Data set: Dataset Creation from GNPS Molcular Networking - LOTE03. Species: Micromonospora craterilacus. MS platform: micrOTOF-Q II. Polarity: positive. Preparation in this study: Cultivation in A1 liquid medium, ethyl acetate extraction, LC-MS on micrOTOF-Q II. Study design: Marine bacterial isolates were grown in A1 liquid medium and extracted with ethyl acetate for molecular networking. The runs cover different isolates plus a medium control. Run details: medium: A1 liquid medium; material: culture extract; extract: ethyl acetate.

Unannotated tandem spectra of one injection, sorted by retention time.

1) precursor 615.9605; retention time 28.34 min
[415.2578, 100]; [416.2651, 21]; [597.4647, 19]; [291.2253, 14]; [601.4440, 13]; [399.2462, 13]; [371.2267, 10]; [598.4695, 10]; [613.4982, 9]; [525.3726, 8]; [292.2304, 6]; [283.1721, 5]; [349.2527, 5]; [327.1913, 5].

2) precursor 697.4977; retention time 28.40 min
[285.2815, 100]; [309.1812, 83]; [329.3182, 65]; [694.4809, 64]; [695.4498, 55]; [397.2507, 43]; [353.2315, 43]; [435.3691, 40]; [407.3599, 38]; [292.7103, 33]; [295.6903, 33]; [328.2593, 33]; [549.4279, 33]; [657.4451, 33].

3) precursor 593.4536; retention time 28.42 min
[591.3724, 100]; [255.2315, 43]; [577.4125, 40]; [117.0955, 39]; [291.2209, 37]; [302.1894, 30]; [578.3511, 29]; [433.3025, 26]; [495.3804, 24]; [549.4910, 23]; [323.2227, 21]; [408.3004, 21]; [424.3303, 21]; [339.2055, 21].

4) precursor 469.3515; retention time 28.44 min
[299.2557, 100]; [467.3185, 28]; [300.2614, 26]; [433.3635, 15]; [283.1805, 14]; [451.3840, 11]; [423.3672, 10]; [425.3580, 9]; [341.2542, 9]; [435.3162, 8]; [453.3012, 8]; [409.2902, 8]; [291.2394, 7]; [442.2586, 7].

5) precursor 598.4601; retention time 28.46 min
[255.2314, 100]; [581.4327, 52]; [598.4534, 46]; [256.2345, 27]; [582.4310, 17]; [299.2628, 11]; [596.3775, 8]; [595.3387, 6]; [583.4443, 5]; [371.2301, 5]; [596.5257, 5]; [415.3206, 4]; [387.3216, 4]; [265.1805, 4].

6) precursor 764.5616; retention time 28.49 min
[764.5558, 100]; [613.4360, 16]; [747.5206, 13]; [291.2331, 11]; [614.4400, 10]; [577.5490, 8]; [748.5456, 8]; [335.2556, 6]; [317.2492, 6]; [578.5057, 5]; [369.3751, 4]; [487.2840, 4]; [563.5001, 3]; [615.4493, 3].

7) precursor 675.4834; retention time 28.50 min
[537.4910, 100]; [285.2826, 48]; [675.4841, 38]; [329.3112, 30]; [659.4780, 29]; [538.5021, 22]; [399.2412, 20]; [525.3821, 17]; [397.2563, 16]; [471.3482, 16]; [568.3049, 14]; [667.4545, 12]; [350.2728, 11]; [660.4497, 11].

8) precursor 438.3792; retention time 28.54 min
[421.3560, 100]; [422.3575, 34]; [438.3769, 28]; [363.3170, 20]; [436.3624, 17]; [133.0891, 16]; [239.1539, 14]; [364.3143, 12]; [301.2663, 11]; [423.3525, 10]; [405.3260, 9]; [377.3470, 6]; [271.2708, 6]; [151.0914, 6].

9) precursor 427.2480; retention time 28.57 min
[427.2500, 100]; [425.2955, 15]; [315.1201, 10]; [391.3592, 9]; [301.1453, 9]; [368.2993, 7]; [272.2076, 5]; [350.2868, 4]; [317.1284, 3]; [409.3342, 3]; [393.3395, 2]; [271.2119, 2]; [355.2679, 2]; [351.2861, 2].

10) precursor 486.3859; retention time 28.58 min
[291.2365, 100]; [335.2581, 69]; [469.3581, 40]; [484.4958, 29]; [287.2398, 26]; [292.2375, 21]; [315.1909, 18]; [336.2625, 16]; [305.2472, 15]; [285.1879, 13]; [343.2054, 13]; [331.2597, 13]; [105.0828, 12]; [439.4043, 11].

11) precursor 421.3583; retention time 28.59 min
[109.1007, 100]; [127.1139, 40]; [149.0242, 36]; [407.2707, 26]; [271.2152, 22]; [419.3396, 22]; [105.0702, 21]; [121.0494, 11]; [130.0680, 9]; [289.2309, 9]; [296.2171, 8]; [295.2273, 8]; [366.2894, 8]; [282.2267, 8].

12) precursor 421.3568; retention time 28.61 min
[419.3236, 100]; [109.0989, 79]; [271.1962, 42]; [127.1093, 41]; [296.2346, 18]; [295.2340, 18]; [377.3136, 15]; [367.3120, 14]; [413.4748, 14]; [125.1355, 13]; [403.3273, 13]; [129.0141, 13]; [287.1441, 13]; [407.2567, 12].

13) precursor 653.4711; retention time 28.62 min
[285.2787, 100]; [309.1936, 61]; [329.3065, 57]; [651.4545, 51]; [353.2165, 44]; [133.0872, 40]; [117.0902, 35]; [328.2387, 31]; [397.2304, 30]; [645.4725, 30]; [635.4224, 28]; [591.3873, 25]; [395.3259, 24]; [638.4736, 23].

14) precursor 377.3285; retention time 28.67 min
[375.2770, 100]; [95.0863, 92]; [107.0793, 75]; [335.2318, 44]; [333.2660, 40]; [121.1042, 38]; [357.2910, 34]; [110.9992, 34]; [341.2920, 32]; [330.1228, 30]; [336.2424, 30]; [102.1343, 30]; [105.0651, 29]; [303.1608, 29].

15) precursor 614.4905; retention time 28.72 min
[614.4822, 100]; [597.4652, 98]; [415.2565, 41]; [598.4669, 38]; [315.2846, 20]; [271.2678, 9]; [371.2268, 7]; [416.2485, 6]; [599.4777, 6]; [465.3880, 5]; [509.4195, 5]; [309.1874, 5]; [553.4310, 5]; [133.0862, 5].

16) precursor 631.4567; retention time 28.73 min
[413.3780, 100]; [414.3867, 70]; [395.3654, 53]; [285.2772, 36]; [615.4541, 33]; [396.3703, 33]; [329.3020, 31]; [631.4550, 30]; [305.2415, 26]; [117.0929, 26]; [309.1911, 25]; [335.2487, 23]; [415.3970, 22]; [291.2303, 21].

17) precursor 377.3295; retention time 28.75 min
[255.2304, 100]; [375.2845, 15]; [256.2374, 12]; [95.0808, 10]; [121.0998, 6]; [144.0949, 5]; [91.0480, 5]; [103.0743, 5]; [105.0671, 5]; [110.0582, 4]; [109.0973, 4]; [341.2648, 4]; [361.2896, 4]; [317.2244, 4].

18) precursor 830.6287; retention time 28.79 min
[830.6191, 100]; [814.6031, 21]; [331.2346, 11]; [389.2920, 10]; [423.2834, 9]; [569.8758, 9]; [691.6462, 8]; [815.6111, 8]; [409.3361, 7]; [291.2305, 7]; [309.2089, 7]; [324.2360, 7]; [503.3831, 7]; [420.2473, 6].

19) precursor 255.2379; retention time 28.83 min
[102.0922, 100]; [100.0700, 70]; [110.0655, 55]; [92.0576, 52]; [111.0380, 24]; [88.0727, 8].

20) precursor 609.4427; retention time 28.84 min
[285.2805, 100]; [329.3119, 66]; [607.4022, 36]; [479.3860, 33]; [353.2129, 33]; [309.2046, 29]; [529.3297, 29]; [310.2065, 25]; [436.3787, 24]; [351.2556, 23]; [327.1973, 22]; [397.2698, 22]; [275.2249, 20]; [591.3624, 20].

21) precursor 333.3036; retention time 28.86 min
[255.2354, 100]; [315.2268, 22]; [331.2028, 17]; [306.1201, 16]; [287.2518, 14]; [99.0872, 13]; [111.0711, 12]; [117.0694, 11]; [256.2337, 11]; [331.3284, 10]; [91.0500, 10]; [95.0790, 10]; [108.0706, 8]; [301.0453, 8].

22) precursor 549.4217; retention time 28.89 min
[547.4781, 100]; [117.0899, 47]; [291.2139, 43]; [407.3019, 39]; [465.3421, 27]; [425.3127, 22]; [101.0664, 19]; [505.3591, 18]; [349.2552, 17]; [546.4722, 16]; [508.4835, 15]; [320.2493, 14]; [352.3123, 14]; [523.3723, 14].

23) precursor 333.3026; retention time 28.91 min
[255.2364, 100]; [331.2059, 30]; [256.2568, 23]; [96.0869, 8]; [287.2646, 8]; [310.9309, 8]; [272.2390, 8]; [279.2307, 7]; [288.1978, 6]; [109.1297, 6]; [131.1060, 6]; [287.1644, 6]; [331.3195, 5]; [316.2686, 5].

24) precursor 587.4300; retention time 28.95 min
[311.1855, 100]; [329.2984, 73]; [291.2391, 66]; [285.2781, 62]; [571.4405, 55]; [309.1882, 54]; [585.5082, 50]; [353.2151, 46]; [133.0834, 38]; [495.3540, 34]; [572.4394, 32]; [427.3296, 30]; [383.2946, 29]; [355.2214, 27].

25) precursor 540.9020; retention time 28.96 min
[538.5870, 100]; [105.0679, 18]; [539.3740, 14]; [527.3970, 13]; [327.2070, 12]; [109.0983, 11]; [335.2681, 11]; [503.3993, 10]; [505.3726, 10]; [524.4208, 10]; [291.2548, 10]; [538.3729, 9]; [497.4127, 9]; [101.0613, 8].

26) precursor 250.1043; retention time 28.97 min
[105.0285, 100]; [144.0848, 25]; [111.0724, 24]; [120.0801, 24]; [116.0592, 23]; [107.0517, 22]; [150.0989, 18]; [170.0641, 18]; [104.0371, 10].

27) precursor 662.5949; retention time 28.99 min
[662.5922, 100]; [380.3355, 63]; [381.3293, 14]; [382.3465, 5]; [660.5237, 4]; [367.2665, 3]; [463.3463, 3]; [447.3227, 3]; [309.1524, 2]; [341.3620, 2]; [460.2650, 2]; [426.3823, 2]; [627.5377, 2]; [659.4952, 2].

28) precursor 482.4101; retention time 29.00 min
[465.3858, 100]; [283.1771, 76]; [466.3867, 26]; [315.2944, 13]; [133.0865, 12]; [271.2651, 10]; [421.3555, 9]; [284.1760, 8]; [480.3339, 6]; [467.3846, 5]; [377.3211, 5]; [480.5504, 4]; [422.3536, 3]; [437.3984, 3].

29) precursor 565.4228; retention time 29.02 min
[563.5348, 100]; [563.3980, 54]; [312.3255, 46]; [329.3051, 36]; [309.1969, 35]; [547.3368, 26]; [354.2239, 25]; [548.4541, 25]; [353.2428, 23]; [357.1495, 22]; [310.3014, 21]; [101.0671, 20]; [117.0863, 20]; [330.2969, 19].

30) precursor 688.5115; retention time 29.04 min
[686.5400, 100]; [465.3480, 59]; [503.3290, 48]; [349.2628, 44]; [353.2482, 33]; [669.5115, 31]; [548.5032, 29]; [523.4026, 27]; [395.3492, 27]; [653.5000, 26]; [671.5015, 26]; [499.3610, 23]; [353.1519, 22]; [668.4986, 22].

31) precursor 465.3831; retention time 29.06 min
[463.3910, 100]; [419.3300, 12]; [110.0600, 9]; [421.3510, 9]; [429.3668, 8]; [293.2913, 7]; [422.3455, 7]; [283.1862, 7]; [255.2434, 6]; [423.3170, 6]; [109.0995, 6]; [422.2608, 6]; [447.2798, 5]; [271.2257, 5].

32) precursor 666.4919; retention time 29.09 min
[664.5908, 100]; [664.4747, 71]; [663.5743, 60]; [650.6450, 58]; [382.3365, 51]; [291.2177, 49]; [381.3250, 39]; [407.3004, 33]; [646.4413, 31]; [321.2376, 29]; [313.1592, 29]; [349.2258, 25]; [341.3477, 23]; [533.4175, 22].

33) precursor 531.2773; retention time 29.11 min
[529.4164, 100]; [311.1864, 56]; [528.4166, 47]; [528.5112, 43]; [513.3671, 35]; [487.4282, 35]; [119.0850, 34]; [291.2218, 33]; [457.3920, 31]; [512.3782, 31]; [369.2677, 30]; [415.3194, 28]; [437.3308, 28]; [299.2586, 24].

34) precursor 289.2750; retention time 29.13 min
[118.0454, 100]; [103.0470, 96]; [109.0676, 65]; [169.2065, 65]; [143.0687, 51]; [287.2168, 44]; [108.0779, 42]; [126.0477, 38]; [133.0682, 35].

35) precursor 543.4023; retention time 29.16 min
[541.5342, 100]; [133.0905, 81]; [527.3997, 80]; [540.5092, 77]; [305.2504, 72]; [353.2188, 70]; [541.3892, 40]; [311.2003, 39]; [371.2355, 36]; [286.2812, 34]; [331.2739, 32]; [283.2643, 30]; [105.0739, 30]; [528.4002, 29].

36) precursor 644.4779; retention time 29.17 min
[644.4824, 100]; [459.2830, 74]; [349.2644, 50]; [642.5112, 47]; [397.3218, 46]; [396.3222, 41]; [110.0595, 37]; [347.2507, 37]; [291.2155, 36]; [609.4173, 31]; [369.3375, 31]; [641.5587, 31]; [309.7086, 29]; [426.3182, 29].

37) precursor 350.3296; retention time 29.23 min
[333.3030, 100]; [151.1030, 21]; [334.3045, 20]; [133.0886, 20]; [107.0754, 4]; [89.0537, 3]; [335.2998, 3]; [97.0976, 2]; [289.2689, 2]; [152.1020, 2]; [271.2708, 2]; [125.1376, 2]; [117.0907, 2]; [95.0832, 2].

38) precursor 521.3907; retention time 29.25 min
[519.3812, 100]; [353.2221, 57]; [475.3947, 54]; [133.0930, 39]; [415.2511, 35]; [273.0898, 35]; [503.3246, 33]; [459.2939, 29]; [476.4054, 28]; [504.3271, 27]; [398.2405, 26]; [329.2944, 24]; [483.3866, 24]; [356.3015, 23].

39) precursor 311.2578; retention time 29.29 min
[311.2571, 100]; [95.0917, 2]; [309.1753, 2]; [103.0832, 2]; [110.8775, 2]; [293.3051, 2]; [133.1140, 2]; [264.1594, 2]; [91.0601, 2]; [107.0810, 2]; [275.2506, 2]; [269.1097, 1]; [168.9292, 1]; [270.2582, 1].

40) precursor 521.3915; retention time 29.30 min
[519.3387, 100]; [285.2809, 88]; [397.2474, 72]; [503.3334, 58]; [309.1933, 57]; [353.2172, 53]; [327.2147, 48]; [133.0833, 47]; [460.2963, 47]; [475.4001, 45]; [329.3142, 44]; [441.3045, 40]; [476.3070, 37]; [286.2849, 35].

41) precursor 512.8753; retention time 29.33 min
[510.5240, 100]; [511.3591, 39]; [327.2001, 37]; [467.4120, 24]; [497.3434, 18]; [378.3174, 17]; [465.4236, 16]; [369.3043, 15]; [471.3589, 15]; [98.9787, 13]; [435.3747, 13]; [475.3577, 13]; [377.3297, 12]; [316.2590, 12].

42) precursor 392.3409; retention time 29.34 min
[101.0626, 100]; [377.3273, 87]; [269.1878, 60]; [268.1827, 34]; [375.3221, 23]; [105.0679, 22]; [390.3127, 22]; [102.0639, 22]; [109.1049, 17]; [376.3334, 17]; [281.1885, 15]; [95.0835, 14]; [361.3152, 14]; [351.2295, 12].

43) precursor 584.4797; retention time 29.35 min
[383.3063, 100]; [584.4800, 89]; [301.2747, 88]; [311.1875, 69]; [324.2698, 52]; [567.4530, 39]; [331.2636, 36]; [384.3115, 33]; [571.4287, 32]; [437.3224, 32]; [291.2375, 31]; [568.4585, 27]; [582.4812, 24]; [325.2726, 23].

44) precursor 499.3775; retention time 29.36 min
[497.3438, 100]; [291.2317, 96]; [133.0868, 92]; [497.4760, 86]; [483.3653, 80]; [453.4178, 72]; [305.2365, 69]; [451.4053, 61]; [465.3665, 52]; [496.4735, 49]; [463.3240, 42]; [285.2755, 41]; [387.3058, 36]; [452.3915, 34].

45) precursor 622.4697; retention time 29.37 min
[622.4611, 100]; [407.2905, 77]; [117.0869, 68]; [620.3927, 59]; [619.4402, 50]; [620.5502, 50]; [283.2663, 44]; [605.4000, 38]; [603.3927, 34]; [291.2214, 32]; [349.2467, 31]; [606.4019, 30]; [553.4036, 27]; [469.3226, 27].

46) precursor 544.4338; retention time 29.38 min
[527.3966, 100]; [359.2126, 81]; [335.2645, 72]; [291.2305, 58]; [528.4153, 56]; [305.2434, 50]; [471.3367, 50]; [542.4815, 47]; [311.1908, 42]; [325.2048, 37]; [119.0791, 36]; [292.2434, 31]; [267.1488, 28]; [121.0617, 27].

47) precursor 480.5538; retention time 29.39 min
[480.5544, 100]; [283.1743, 13]; [478.4108, 11]; [437.3869, 4]; [435.3600, 4]; [465.3976, 3]; [433.3745, 2]; [443.3517, 2]; [415.3322, 2]; [340.2493, 2]; [464.3491, 2]; [462.3663, 2]; [461.4038, 2]; [95.0794, 1].

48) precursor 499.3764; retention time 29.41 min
[315.1801, 100]; [291.2234, 77]; [133.0876, 75]; [453.4205, 60]; [305.2461, 59]; [497.3459, 54]; [465.3655, 45]; [483.3788, 41]; [496.5104, 40]; [427.3359, 36]; [134.1072, 34]; [485.3360, 32]; [371.2461, 30]; [466.3607, 26].

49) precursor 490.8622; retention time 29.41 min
[437.2680, 100]; [488.3820, 83]; [447.3716, 76]; [455.3318, 56]; [445.3528, 49]; [456.3199, 48]; [454.3430, 45]; [457.3283, 38]; [273.1781, 36]; [109.1002, 34]; [473.3546, 34]; [449.3920, 32]; [419.2355, 30]; [123.0777, 29].

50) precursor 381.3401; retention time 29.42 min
[363.3248, 100]; [324.2665, 91]; [364.3359, 25]; [349.3007, 22]; [365.2924, 18]; [379.2297, 17]; [107.0824, 16]; [339.2163, 14]; [361.2989, 13]; [298.2574, 12]; [115.0734, 10]; [295.2187, 10]; [284.2254, 10]; [345.3232, 10].

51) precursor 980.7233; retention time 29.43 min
[963.6251, 100]; [423.3304, 84]; [445.2895, 80]; [311.1505, 68]; [436.3795, 68]; [513.2880, 62]; [620.5155, 62]; [553.3531, 61]; [549.3782, 59]; [398.2525, 58]; [412.2737, 58]; [481.3033, 58]; [753.5104, 58]; [433.3544, 57].

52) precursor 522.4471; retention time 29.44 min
[145.1250, 100]; [520.4802, 43]; [520.3849, 35]; [475.3903, 27]; [505.4081, 26]; [485.3476, 21]; [483.3452, 20]; [477.4027, 19]; [519.3805, 16]; [327.2144, 16]; [503.3270, 16]; [479.4297, 15]; [377.3205, 15]; [504.3646, 15].

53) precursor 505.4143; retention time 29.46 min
[503.4133, 100]; [461.3801, 62]; [463.3907, 49]; [502.4231, 43]; [324.2623, 37]; [383.3025, 35]; [293.2133, 28]; [467.3381, 26]; [465.3330, 26]; [486.3477, 25]; [470.3966, 25]; [469.3559, 24]; [101.0770, 24]; [310.2453, 24].

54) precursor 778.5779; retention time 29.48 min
[569.4089, 100]; [291.2309, 73]; [761.5606, 34]; [570.4191, 28]; [762.5506, 26]; [591.5452, 25]; [333.2440, 22]; [292.2375, 21]; [335.2523, 21]; [537.5141, 20]; [299.1658, 19]; [423.3199, 19]; [350.2599, 15]; [107.0565, 15].

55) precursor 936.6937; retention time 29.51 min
[921.6891, 100]; [481.3156, 45]; [878.5466, 42]; [920.6578, 36]; [305.2741, 34]; [755.5421, 34]; [424.3230, 33]; [574.3568, 33]; [315.1847, 32]; [293.0970, 29]; [295.1368, 29]; [353.2499, 28]; [397.2182, 28]; [419.3611, 28].

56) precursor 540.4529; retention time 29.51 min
[301.2716, 100]; [538.5816, 49]; [523.4287, 48]; [302.2747, 23]; [537.5176, 22]; [538.3721, 19]; [327.2055, 16]; [407.3351, 14]; [447.3714, 13]; [291.2289, 13]; [497.3817, 10]; [465.3867, 9]; [499.3718, 9]; [537.3632, 9].

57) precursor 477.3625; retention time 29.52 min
[475.4033, 100]; [441.3275, 17]; [381.3083, 14]; [461.2920, 9]; [313.2700, 8]; [382.3130, 7]; [133.0928, 6]; [425.3283, 6]; [339.2839, 5]; [329.3054, 5]; [309.1864, 5]; [443.3476, 5]; [460.3214, 5]; [121.0991, 5].

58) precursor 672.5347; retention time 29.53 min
[459.2845, 100]; [672.5311, 74]; [460.2959, 26]; [461.3006, 9]; [670.6432, 8]; [670.5157, 7]; [369.3663, 7]; [655.5123, 7]; [457.3087, 6]; [653.4636, 6]; [573.4846, 6]; [415.2540, 6]; [656.5175, 6]; [545.4183, 5].

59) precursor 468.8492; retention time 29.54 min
[466.3712, 100]; [467.3327, 75]; [417.3643, 38]; [466.5670, 30]; [429.3210, 23]; [415.3293, 17]; [453.4053, 16]; [431.3916, 16]; [95.0852, 15]; [299.2607, 15]; [315.1823, 14]; [433.3700, 14]; [435.3211, 11]; [107.0753, 11].

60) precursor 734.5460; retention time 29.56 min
[734.5476, 100]; [732.5582, 27]; [525.3881, 25]; [717.5215, 22]; [579.5389, 18]; [291.2283, 18]; [369.3721, 14]; [526.3929, 12]; [718.5275, 12]; [399.2464, 11]; [311.3268, 10]; [537.4955, 9]; [731.4896, 9]; [583.4224, 8].

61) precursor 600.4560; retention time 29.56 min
[441.3286, 100]; [552.3962, 95]; [415.2618, 72]; [295.1269, 63]; [598.4200, 58]; [565.4011, 57]; [564.4080, 52]; [553.3925, 50]; [377.3404, 36]; [505.3600, 33]; [540.4050, 32]; [388.1272, 28]; [506.3581, 27]; [299.2480, 27].

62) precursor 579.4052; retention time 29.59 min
[579.4100, 100]; [577.4090, 43]; [576.5416, 16]; [503.3665, 14]; [501.3872, 13]; [535.5037, 10]; [563.4035, 8]; [534.4995, 7]; [517.4277, 6]; [405.2498, 6]; [561.4302, 6]; [350.2717, 6]; [451.2710, 6]; [435.3223, 6].

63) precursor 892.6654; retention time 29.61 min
[341.3574, 100]; [877.6320, 46]; [487.3376, 41]; [291.2057, 31]; [451.3595, 30]; [554.8476, 30]; [269.7022, 28]; [335.2600, 28]; [345.3559, 28]; [450.3672, 28]; [647.4161, 28]; [311.3353, 27]; [414.3594, 27]; [517.4452, 27].

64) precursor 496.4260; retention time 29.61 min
[494.5660, 100]; [363.3167, 62]; [451.4031, 31]; [283.1732, 25]; [479.3922, 25]; [494.3467, 12]; [364.3152, 12]; [461.3450, 12]; [463.3535, 12]; [480.3887, 10]; [419.3839, 10]; [421.3586, 9]; [449.3969, 9]; [462.4125, 9].

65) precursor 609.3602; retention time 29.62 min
[606.3561, 100]; [607.4176, 91]; [607.5851, 85]; [327.2141, 71]; [101.0665, 70]; [109.1061, 66]; [561.5220, 62]; [395.3734, 59]; [295.1895, 53]; [283.2614, 51]; [495.3177, 49]; [606.5447, 47]; [473.3206, 46]; [407.2831, 45].

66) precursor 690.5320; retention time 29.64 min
[690.5228, 100]; [674.4983, 26]; [481.3450, 23]; [688.4927, 22]; [673.4834, 21]; [291.2228, 16]; [355.2143, 15]; [482.3626, 15]; [539.4050, 13]; [341.3448, 13]; [335.2623, 11]; [109.1010, 8]; [349.2759, 8]; [356.2142, 8].

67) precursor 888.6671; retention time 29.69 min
[425.2921, 100]; [489.4150, 78]; [488.4047, 27]; [875.6689, 27]; [423.3091, 25]; [455.3301, 23]; [286.2970, 17]; [279.1808, 17]; [470.3304, 17]; [442.2747, 15]; [608.2204, 15]; [297.3476, 15]; [441.2668, 15]; [351.7916, 14].

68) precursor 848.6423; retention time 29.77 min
[848.6414, 100]; [449.3864, 49]; [369.3818, 46]; [373.1995, 41]; [425.2819, 24]; [832.6031, 23]; [311.3267, 21]; [309.2439, 20]; [447.3772, 20]; [423.3097, 19]; [370.3730, 18]; [427.4151, 18]; [833.6069, 16]; [447.4717, 13].

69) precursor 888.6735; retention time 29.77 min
[425.3021, 100]; [487.4183, 55]; [489.4052, 48]; [394.2968, 39]; [423.3294, 35]; [488.4149, 32]; [263.1965, 29]; [302.2505, 29]; [605.4240, 29]; [507.3529, 28]; [331.2650, 28]; [637.3973, 28]; [350.7732, 27]; [501.3416, 27].

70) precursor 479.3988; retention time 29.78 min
[477.4202, 100]; [283.1757, 32]; [341.2737, 13]; [476.3894, 13]; [437.3891, 11]; [269.2433, 11]; [435.3510, 11]; [436.3835, 10]; [314.2807, 8]; [419.3398, 8]; [463.3651, 8]; [91.0515, 7]; [459.3665, 7]; [422.3351, 7].

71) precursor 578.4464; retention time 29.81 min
[576.5463, 100]; [575.5261, 93]; [407.3044, 80]; [576.3807, 61]; [291.2248, 50]; [535.4849, 44]; [349.2584, 41]; [533.4898, 40]; [292.2198, 37]; [465.3805, 33]; [119.0914, 31]; [425.3074, 30]; [561.3906, 28]; [117.0936, 27].

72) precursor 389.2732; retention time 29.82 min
[116.0720, 100]; [251.0464, 83]; [371.2251, 83]; [149.0308, 82]; [106.0835, 81]; [372.2868, 68]; [299.2387, 54]; [121.0273, 52]; [101.0513, 46]; [325.1815, 37]; [369.3030, 33]; [348.2665, 31]; [122.0294, 30]; [269.2441, 29].

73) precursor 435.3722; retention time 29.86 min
[433.3474, 100]; [269.2478, 37]; [121.1010, 15]; [394.2895, 12]; [366.2961, 12]; [297.2346, 11]; [419.3472, 11]; [109.0979, 11]; [393.2968, 10]; [123.1000, 8]; [277.2136, 8]; [278.2330, 8]; [95.0786, 7]; [347.3061, 7].

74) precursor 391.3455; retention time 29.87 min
[269.2416, 100]; [375.3177, 76]; [251.0481, 68]; [315.2033, 60]; [355.2665, 56]; [270.2423, 52]; [265.2471, 50]; [389.3105, 50]; [133.0835, 46]; [283.2733, 38]; [119.0916, 36]; [111.0518, 35]; [288.1854, 35]; [105.0298, 35].

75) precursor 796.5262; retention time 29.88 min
[796.5261, 100]; [291.2163, 10]; [483.3459, 8]; [292.2326, 8]; [335.3003, 7]; [409.3199, 7]; [341.3428, 7]; [465.3688, 6]; [292.7099, 6]; [779.5287, 6]; [780.5118, 6]; [369.2456, 6]; [607.5620, 6]; [650.3942, 6].

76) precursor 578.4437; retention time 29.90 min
[291.2114, 100]; [407.3004, 88]; [349.2626, 85]; [117.0926, 84]; [576.5349, 39]; [465.3425, 38]; [367.2691, 32]; [533.4916, 27]; [408.3192, 27]; [350.2624, 23]; [425.3053, 22]; [531.4108, 22]; [575.4229, 19]; [427.3477, 19].

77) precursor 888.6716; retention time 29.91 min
[115.0934, 100]; [423.2993, 97]; [389.3029, 69]; [409.3273, 60]; [553.4589, 60]; [133.0807, 59]; [790.7297, 59]; [332.2358, 54]; [507.3369, 54]; [388.8046, 53]; [353.7848, 49]; [509.2927, 48]; [681.0122, 47]; [872.6514, 47].

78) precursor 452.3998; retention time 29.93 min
[301.2760, 100]; [435.3706, 71]; [359.3179, 33]; [450.3857, 29]; [302.2788, 22]; [436.3765, 22]; [377.3326, 12]; [360.3180, 9]; [413.1957, 9]; [117.0900, 7]; [109.1003, 7]; [133.0862, 7]; [129.0934, 5]; [91.0478, 5].

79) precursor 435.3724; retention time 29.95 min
[433.3519, 100]; [100.1095, 41]; [381.3912, 27]; [419.3639, 13]; [107.0808, 12]; [433.1990, 10]; [364.3513, 10]; [313.2849, 9]; [385.3872, 7]; [296.2162, 7]; [417.3207, 7]; [421.3664, 6]; [415.3540, 6]; [109.1051, 6].

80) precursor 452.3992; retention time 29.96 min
[301.2773, 100]; [435.3740, 57]; [452.3993, 30]; [359.3170, 24]; [302.2751, 18]; [450.3896, 17]; [436.3738, 14]; [377.3305, 10]; [97.0976, 7]; [133.0806, 6]; [111.1190, 6]; [319.2939, 6]; [107.0855, 5]; [117.0941, 4].

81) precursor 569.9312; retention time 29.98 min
[371.2306, 100]; [269.2461, 46]; [372.2334, 42]; [567.6005, 37]; [553.4522, 21]; [327.2078, 19]; [397.3163, 18]; [568.3624, 17]; [551.4232, 16]; [107.0842, 14]; [567.3840, 13]; [441.3186, 13]; [109.0934, 13]; [535.4591, 13].

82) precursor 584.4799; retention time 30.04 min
[371.2335, 100]; [584.4846, 29]; [372.2330, 16]; [101.0610, 6]; [567.4471, 5]; [327.2765, 4]; [283.1797, 3]; [373.2451, 3]; [353.2184, 3]; [306.2770, 2]; [582.5566, 2]; [273.2453, 2]; [551.5131, 2]; [566.4406, 2].

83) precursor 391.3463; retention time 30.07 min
[389.2750, 100]; [377.3095, 68]; [267.2524, 53]; [268.2755, 49]; [389.1376, 38]; [330.3276, 34]; [260.1548, 32]; [347.2342, 32]; [129.0850, 31]; [354.2512, 31]; [318.2719, 30]; [95.0438, 29]; [317.2458, 29]; [337.2939, 29].

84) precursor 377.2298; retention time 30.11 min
[156.1427, 100]; [343.2737, 46]; [363.3143, 22]; [100.0724, 19]; [109.1238, 17]; [91.0512, 12]; [340.3136, 12]; [299.2181, 11]; [359.3947, 11]; [117.0450, 9]; [95.0865, 9]; [97.0639, 9]; [121.0608, 9]; [284.1231, 9].

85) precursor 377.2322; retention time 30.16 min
[340.2859, 100]; [156.1519, 89]; [375.2711, 82]; [299.2382, 56]; [266.2453, 49]; [337.2318, 33]; [361.3370, 27]; [339.3061, 26]; [359.2892, 25]; [107.0871, 23]; [111.1192, 23]; [343.2693, 22]; [265.2636, 21]; [360.2242, 21].

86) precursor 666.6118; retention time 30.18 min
[666.6088, 100]; [309.2810, 41]; [283.2656, 33]; [664.4664, 12]; [284.2685, 9]; [310.2831, 9]; [650.6352, 4]; [369.3578, 4]; [109.1040, 4]; [381.3317, 3]; [461.3323, 2]; [551.5166, 2]; [335.1626, 2]; [309.1611, 2].

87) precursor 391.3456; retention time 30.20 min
[269.2490, 100]; [270.2460, 43]; [389.3058, 24]; [315.2930, 23]; [360.2917, 21]; [332.2853, 18]; [255.2346, 17]; [358.2729, 15]; [293.1050, 14]; [316.2996, 14]; [389.2320, 14]; [273.2276, 14]; [119.0814, 13]; [264.1806, 13].

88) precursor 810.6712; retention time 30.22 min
[369.3748, 100]; [289.2395, 66]; [423.3202, 58]; [427.4301, 47]; [290.2301, 39]; [350.2604, 33]; [361.2890, 32]; [145.1224, 30]; [500.3412, 29]; [293.1416, 27]; [425.3795, 26]; [311.3367, 25]; [409.3662, 23]; [312.3194, 22].

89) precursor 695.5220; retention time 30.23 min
[693.6213, 100]; [693.4705, 92]; [692.6216, 68]; [309.2809, 56]; [291.2187, 48]; [407.3094, 45]; [349.2657, 35]; [295.2232, 33]; [117.0913, 32]; [310.2865, 30]; [369.2440, 24]; [678.6395, 24]; [681.5204, 22]; [409.2698, 21].

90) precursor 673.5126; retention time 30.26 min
[655.5004, 100]; [459.2909, 41]; [656.5079, 41]; [407.3088, 25]; [329.2998, 23]; [671.4771, 20]; [285.2759, 19]; [657.5010, 17]; [117.0856, 17]; [369.3849, 17]; [349.2613, 12]; [291.2142, 12]; [460.2969, 11]; [611.4854, 11].

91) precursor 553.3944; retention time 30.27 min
[553.3950, 100]; [355.0732, 77]; [313.1859, 46]; [371.1049, 40]; [299.0691, 21]; [356.0769, 16]; [357.0747, 16]; [551.5882, 13]; [372.1103, 10]; [285.0107, 10]; [550.5326, 10]; [283.0346, 9]; [297.0878, 9]; [314.1881, 8].
